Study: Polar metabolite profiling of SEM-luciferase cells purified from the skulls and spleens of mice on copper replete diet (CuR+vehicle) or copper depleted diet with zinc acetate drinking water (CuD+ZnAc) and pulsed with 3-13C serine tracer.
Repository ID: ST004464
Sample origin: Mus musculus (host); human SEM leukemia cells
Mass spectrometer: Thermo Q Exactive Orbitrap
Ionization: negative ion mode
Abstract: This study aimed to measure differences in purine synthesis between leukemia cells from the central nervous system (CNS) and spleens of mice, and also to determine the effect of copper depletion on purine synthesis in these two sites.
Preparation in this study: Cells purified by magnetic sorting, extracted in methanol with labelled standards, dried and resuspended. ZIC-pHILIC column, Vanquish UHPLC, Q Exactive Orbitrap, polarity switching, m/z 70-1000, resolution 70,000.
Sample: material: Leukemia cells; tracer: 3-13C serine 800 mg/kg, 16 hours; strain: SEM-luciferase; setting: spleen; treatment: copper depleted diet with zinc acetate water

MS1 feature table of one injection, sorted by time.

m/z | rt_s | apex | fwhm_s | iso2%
281.029 | 562 | 1.4e6 | 16 | -
443.016 | 562 | 1.2e6 | 17 | -
102.028 | 562 | 8.2e5 | 31 | -
86.001 | 562 | 7.3e5 | 20 | -
628.060 | 562 | 6.2e5 | 14 | -
100.012 | 562 | 5.7e5 | 30 | -
100.988 | 562 | 4.9e5 | 31 | -
301.019 | 562 | 4.7e5 | 17 | -
149.046 | 562 | 4.5e5 | 41 | -
566.116 | 562 | 4.3e5 | 20 | -
294.995 | 562 | 3.9e5 | 33 | -
617.034 | 562 | 3.9e5 | 12 | -
380.054 | 562 | 3.4e5 | 10 | -
214.986 | 562 | 3.4e5 | 18 | -
176.033 | 562 | 2.8e5 | 8 | -
461.026 | 562 | 2.5e5 | 9 | -
423.041 | 563 | 2.9e6 | 18 | -
193.024 | 563 | 2.9e6 | 22 | -
119.035 | 563 | 1.9e6 | 33 | -
393.039 | 563 | 1.5e6 | 18 | -
361.040 | 563 | 1.2e6 | 20 | -
167.989 | 563 | 4.0e5 | 33 | -
487.022 | 563 | 3.8e5 | 22 | -
215.978 | 563 | 3.4e5 | 15 | -
177.005 | 563 | 3.2e5 | 26 | -
421.005 | 563 | 3.1e5 | 26 | -
210.029 | 563 | 3.0e5 | 10 | -
173.027 | 563 | 2.5e5 | 26 | -
245.008 | 563 | 2.0e5 | 10 | -
130.999 | 565 | 2.0e6 | 23 | -
343.030 | 565 | 1.8e6 | 20 | -
147.036 | 565 | 1.0e6 | 16 | -
365.055 | 565 | 8.8e5 | 21 | -
299.040 | 565 | 6.5e5 | 18 | -
583.062 | 565 | 4.3e5 | 17 | -
263.018 | 565 | 4.0e5 | 16 | -
226.182 | 565 | 3.9e5 | 30 | -
115.040 | 565 | 3.3e5 | 35 | -
146.983 | 565 | 3.0e5 | 24 | -
405.031 | 566 | 2.0e6 | 21 | -
403.064 | 566 | 7.4e5 | 18 | -
172.026 | 566 | 3.4e5 | 46 | -
151.002 | 566 | 3.1e5 | 26 | -
503.197 | 566 | 3.0e5 | 16 | -
183.030 | 566 | 2.8e5 | 31 | -
364.058 | 566 | 2.7e5 | 16 | -
216.020 | 566 | 2.4e5 | 15 | -
233.007 | 566 | 2.2e5 | 15 | -
425.005 | 567 | 2.7e6 | 18 | -
112.988 | 567 | 2.6e6 | 7 | -
149.034 | 567 | 1.9e6 | 24 | -
273.039 | 567 | 1.7e6 | 16 | -
441.052 | 567 | 1.6e6 | 18 | -
190.036 | 567 | 1.5e6 | 48 | -
161.010 | 567 | 1.4e6 | 82 | -
73.030 | 567 | 1.3e6 | 22 | -
586.995 | 567 | 1.2e6 | 25 | -
191.030 | 567 | 1.2e6 | 16 | -
251.018 | 567 | 7.8e5 | 18 | -
599.022 | 567 | 6.3e5 | 14 | -
191.008 | 567 | 6.2e5 | 22 | -
377.018 | 567 | 5.8e5 | 28 | -
208.047 | 567 | 5.6e5 | 21 | -
86.033 | 567 | 5.2e5 | 24 | -
362.043 | 567 | 5.1e5 | 24 | -
319.049 | 567 | 4.8e5 | 24 | -
168.991 | 567 | 4.4e5 | 13 | -
219.015 | 567 | 3.8e5 | 13 | -
465.067 | 567 | 3.8e5 | 14 | -
317.050 | 567 | 3.8e5 | 10 | -
190.950 | 567 | 3.5e5 | 25 | -
293.014 | 567 | 3.4e5 | 30 | -
253.051 | 567 | 3.3e5 | 6 | -
189.005 | 567 | 3.3e5 | 17 | -
209.057 | 567 | 2.7e5 | 6 | -
329.032 | 567 | 2.5e5 | 15 | -
140.012 | 568 | 3.2e6 | 3 | -
361.019 | 568 | 1.2e6 | 12 | -
147.037 | 568 | 1.1e6 | 15 | -
820.089 | 568 | 6.2e5 | 10 | -
147.079 | 568 | 3.3e5 | 10 | -
175.088 | 568 | 3.2e5 | 23 | -
439.015 | 568 | 2.9e5 | 14 | -
359.005 | 568 | 2.7e5 | 7 | -
613.144 | 569 | 1.2e6 | 14 | -
147.024 | 569 | 9.4e5 | 14 | -
140.036 | 569 | 6.4e5 | 58 | -
601.073 | 569 | 5.5e5 | 16 | -
346.025 | 569 | 3.6e5 | 17 | -
89.013 | 569 | 3.3e5 | 23 | -
167.045 | 569 | 3.0e5 | 20 | -
405.069 | 569 | 3.0e5 | 29 | -
156.996 | 569 | 2.6e5 | 7 | -
112.988 | 570 | 3.0e6 | 7 | -
110.025 | 570 | 1.6e6 | 197 | -
129.024 | 570 | 7.8e5 | 29 | -
251.042 | 570 | 3.9e5 | 21 | -
299.881 | 570 | 2.8e5 | 47 | -
191.093 | 570 | 2.8e5 | 15 | -
327.182 | 570 | 2.8e5 | 52 | -
